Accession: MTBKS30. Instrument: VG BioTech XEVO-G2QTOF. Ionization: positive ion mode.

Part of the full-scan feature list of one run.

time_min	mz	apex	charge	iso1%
3.48	82.063	6.3e1	-	-
3.49	94.065	1.8e2	-	-
3.55	235.181	1.4e3	1	14
3.55	86.097	9.7e2	-	-
3.64	666.221	5.5e2	-	-
3.64	509.167	4.4e1	-	-
3.66	667.221	1.5e2	-	-
3.66	665.200	1.5e2	-	-
3.68	664.212	6.7e2	-	-
3.73	202.123	3.3e2	-	-
3.80	224.164	3.7e3	1	18
3.80	124.112	1.5e3	-	-
3.80	119.086	5.6e1	-	-
3.81	93.071	4.0e2	-	-
3.88	648.209	2.4e4	1	37
3.88	630.200	1.1e4	1	35
3.88	509.180	4.9e3	1	32
3.88	491.169	1.6e3	-	-
3.88	507.164	4.6e2	-	-
3.88	473.158	4.0e2	-	-
3.88	584.206	2.7e2	-	-
3.88	493.171	9.2e1	-	-
3.88	123.030	7.9e1	-	-
3.88	159.082	6.9e1	-	-
3.89	147.079	3.9e2	1	19
3.90	489.150	1.6e2	-	-
3.99	651.232	2.5e2	-	-
4.11	288.059	3.9e3	-	-
4.11	153.017	2.9e2	-	-
4.42	481.194	1.3e2	-	-
4.42	509.180	9.2e2	1	31
4.42	122.027	5.0e2	-	-
4.42	650.195	2.8e2	-	-
4.42	527.191	1.3e2	-	-
4.42	612.183	7.2e1	-	-
4.42	632.186	5.9e1	-	-
4.43	648.213	6.7e3	1	38
4.43	463.185	2.3e2	-	-
4.43	651.239	1.1e2	-	-
4.43	447.181	5.9e1	-	-
4.44	225.092	7.8e1	-	-
4.44	473.163	5.4e1	-	-
4.44	261.118	2.6e1	-	-
4.52	630.202	1.5e3	-	-
4.52	491.170	3.4e2	-	-
4.53	509.181	8.1e2	1	24
4.53	463.168	1.3e2	-	-
4.54	122.027	4.4e2	-	-
4.54	651.211	1.1e2	-	-
4.54	492.165	7.7e1	-	-
4.57	650.222	5.7e2	-	-
4.63	630.197	3.0e2	-	-
4.65	493.200	2.7e2	-	-
4.65	494.196	2.0e2	-	-
4.65	510.193	1.2e2	-	-
4.65	511.215	6.9e1	-	-
4.65	616.213	5.0e1	-	-
4.66	632.217	4.8e3	1	42
4.66	493.183	4.7e2	-	-
4.77	419.153	9.8e1	-	-
4.78	122.027	2.2e3	-	-
4.78	630.199	5.3e2	-	-
4.78	651.202	1.6e2	-	-
4.78	429.150	1.6e2	-	-
4.78	88.038	1.5e2	-	-
4.79	648.213	1.8e4	1	39
4.79	509.181	2.8e3	1	26
4.79	527.193	2.3e3	1	18
4.79	481.185	6.1e2	1	25
4.79	499.199	4.7e2	-	-
4.79	445.162	1.8e2	-	-
4.79	652.230	1.3e2	-	-
4.79	467.164	8.2e1	-	-
4.79	381.153	2.4e1	-	-
4.80	455.154	7.1e1	-	-
4.81	399.173	2.4e1	-	-
4.83	121.064	2.5e1	-	-
4.88	527.191	2.1e3	1	17
4.88	124.026	6.2e1	-	-
4.88	399.161	3.4e1	-	-
4.89	649.216	5.0e3	-	-
4.89	122.027	1.8e3	-	-
4.89	630.201	1.8e3	-	-
4.89	463.175	3.4e2	-	-
5.00	509.203	5.4e1	-	-
5.01	491.174	1.6e2	-	-
5.12	632.217	6.9e3	1	35
5.12	122.026	5.7e2	-	-
5.12	511.199	3.5e2	-	-
5.14	483.204	3.8e2	-	-
5.20	509.181	1.4e3	1	29
5.20	171.078	6.1e1	-	-
5.21	512.196	5.6e1	-	-
5.27	591.156	8.1e2	-	-
5.27	493.188	4.9e2	1	24
5.27	475.171	2.5e2	1	25
5.27	592.144	1.4e2	-	-
5.27	494.176	1.0e2	-	-
5.28	147.077	4.1e1	-	-
5.32	169.097	4.4e1	-	-
5.41	527.191	2.2e3	-	-
5.41	481.189	2.9e2	-	-
5.42	510.192	2.3e2	-	-
5.42	473.153	5.1e1	-	-
5.43	485.179	1.5e2	-	-
5.45	482.199	9.6e1	-	-
5.51	463.169	1.3e2	-	-
5.51	445.164	6.0e1	-	-
5.52	510.172	9.1e1	-	-
5.54	491.154	5.6e1	-	-
5.54	525.268	5.3e1	-	-
5.55	529.188	8.2e1	-	-
5.55	492.167	3.7e1	-	-
5.66	493.189	1.3e2	-	-
5.69	509.185	7.4e2	-	-
5.70	491.165	2.7e2	-	-
5.71	491.187	7.1e1	-	-
5.72	510.188	1.9e2	-	-
5.78	483.201	1.6e3	-	-
5.78	143.084	3.8e1	-	-
5.79	493.185	2.8e2	-	-
5.79	611.158	1.7e2	-	-
5.81	609.164	7.7e2	-	-
5.81	610.175	2.6e2	-	-
5.82	484.204	5.3e2	-	-
5.82	592.147	4.8e1	-	-
5.83	465.185	2.3e2	-	-
5.83	511.207	1.4e2	-	-
5.86	475.165	1.0e2	-	-
5.86	610.160	1.0e2	-	-
5.91	485.204	8.5e1	-	-
6.02	509.182	6.4e2	-	-
6.02	491.170	5.5e2	-	-
6.06	171.080	7.0e1	-	-
6.08	498.253	7.1e1	-	-
6.08	624.200	1.5e2	-	-
6.09	497.224	2.4e2	-	-
6.09	623.212	2.1e2	-	-
6.09	133.101	4.4e1	-	-
6.09	623.188	2.2e2	-	-
6.09	496.234	4.0e1	-	-
6.09	125.058	2.9e1	-	-
6.10	525.226	1.4e2	-	-
6.12	623.201	2.9e2	-	-
6.12	624.213	9.2e1	-	-
6.13	498.236	5.5e1	-	-
6.21	511.184	1.0e2	-	-
6.23	494.197	1.8e2	-	-
6.23	512.215	1.4e2	-	-
6.24	164.038	4.8e2	-	-
6.24	676.248	2.3e2	-	-
6.24	122.026	1.4e2	-	-
6.24	130.053	2.5e1	-	-
6.24	674.228	2.5e3	1	46
6.24	164.035	4.1e2	-	-
6.24	632.223	9.1e1	-	-
6.25	512.203	3.2e2	1	17
6.25	122.028	1.5e2	-	-
6.25	493.188	4.4e2	1	37
6.25	677.229	1.0e2	-	-
6.25	429.175	4.0e1	-	-
6.26	677.218	6.4e1	-	-
6.26	511.197	8.5e2	-	-
6.26	476.185	3.8e1	-	-
6.27	656.186	3.3e1	-	-
6.28	122.025	1.1e2	-	-
6.33	509.183	5.7e2	1	15
6.33	171.074	5.8e1	-	-
6.35	509.174	2.5e2	-	-
6.42	511.197	2.1e2	-	-
6.42	164.037	1.4e2	-	-
6.43	674.232	3.4e2	-	-
6.43	493.186	1.8e2	-	-
6.43	483.202	1.6e2	-	-
6.44	475.178	4.5e1	-	-
6.59	511.179	4.7e1	-	-
6.60	509.183	1.6e3	-	-
6.61	527.191	3.1e3	1	38
6.61	509.177	1.7e3	1	31
6.61	491.174	4.6e2	-	-
6.61	494.190	1.1e2	-	-
6.61	511.205	9.6e1	-	-
6.61	492.156	7.3e1	-	-
6.61	213.091	7.3e1	-	-
6.64	465.165	1.9e2	-	-
6.64	493.181	7.3e1	-	-
6.64	201.092	5.3e1	-	-
6.67	529.204	4.2e1	-	-
6.68	510.190	8.9e1	-	-
6.68	491.175	8.2e1	-	-
7.44	150.025	5.1e1	-	-
7.66	476.172	9.2e1	-	-
7.68	433.161	8.6e1	-	-
7.68	494.198	4.8e2	-	-
7.68	451.177	2.0e2	-	-
7.68	299.143	6.4e1	-	-
7.69	429.170	9.8e1	-	-
7.69	159.079	9.6e1	-	-
7.69	367.170	2.7e1	-	-
7.70	511.198	3.2e3	1	37
7.70	475.173	4.0e2	-	-
7.70	253.087	1.2e2	-	-
7.70	314.127	3.5e1	-	-
7.71	493.187	2.1e3	1	20
7.71	476.185	1.4e2	-	-
7.71	495.209	8.8e1	-	-
7.71	452.183	7.2e1	-	-
7.71	457.174	7.1e1	-	-
7.72	209.095	1.1e2	-	-
7.72	341.155	9.5e1	-	-
7.72	155.083	6.7e1	-	-
7.72	157.102	4.6e1	-	-
7.73	451.170	2.7e2	-	-
7.73	143.084	5.8e1	-	-
7.73	340.152	2.3e1	-	-
7.79	511.210	1.1e2	-	-
10.92	95.085	6.1e1	-	-
11.08	624.288	1.3e2	-	-
11.09	533.262	4.1e2	1	38
11.10	621.270	8.8e3	1	43
11.10	561.247	1.6e3	1	42
11.10	593.282	3.3e2	-	-
11.10	475.223	1.4e2	-	-
11.10	447.227	1.3e2	-	-
11.17	534.268	1.9e2	1	34
11.18	593.276	7.9e3	1	38
11.18	592.269	3.8e2	-	-
11.18	534.251	2.6e2	-	-
11.19	461.235	1.6e2	-	-
11.23	596.294	1.0e2	-	-
11.26	595.286	6.1e1	-	-
11.33	623.284	7.4e2	-	-
11.37	460.226	3.2e2	-	-
11.38	607.292	2.6e4	1	43
11.38	606.284	5.3e2	-	-
11.38	610.293	2.7e2	-	-
11.38	462.238	2.5e2	-	-
11.38	473.231	1.8e2	1	48
11.38	505.226	9.2e1	-	-
11.39	547.270	4.1e3	1	48
11.39	549.291	2.5e2	-	-
11.39	519.237	2.2e2	-	-
11.39	575.268	2.0e2	-	-
11.39	610.310	1.9e2	-	-
11.39	459.228	7.4e1	-	-
11.39	492.252	5.4e1	-	-
11.46	607.239	1.1e2	-	-
11.47	609.285	2.9e2	-	-
11.57	785.454	4.4e2	1	62
11.73	224.164	1.4e2	-	-
11.73	124.114	8.1e1	-	-
11.83	814.499	1.3e3	-	-
11.83	815.524	2.7e2	-	-
11.84	815.487	3.3e2	-	-
11.98	149.930	1.3e2	-	-
12.19	147.935	1.2e2	-	-
12.25	149.933	1.4e2	-	-
12.40	106.902	3.9e1	-	-
12.41	149.929	1.4e2	-	-
12.48	149.932	9.6e1	-	-
12.54	147.929	1.1e2	-	-
12.60	225.166	4.2e1	-	-
12.63	224.164	1.6e2	-	-
12.63	124.111	1.2e2	-	-
12.74	149.930	1.0e2	-	-
12.99	110.019	3.8e1	-	-
14.83	97.971	3.5e1	-	-
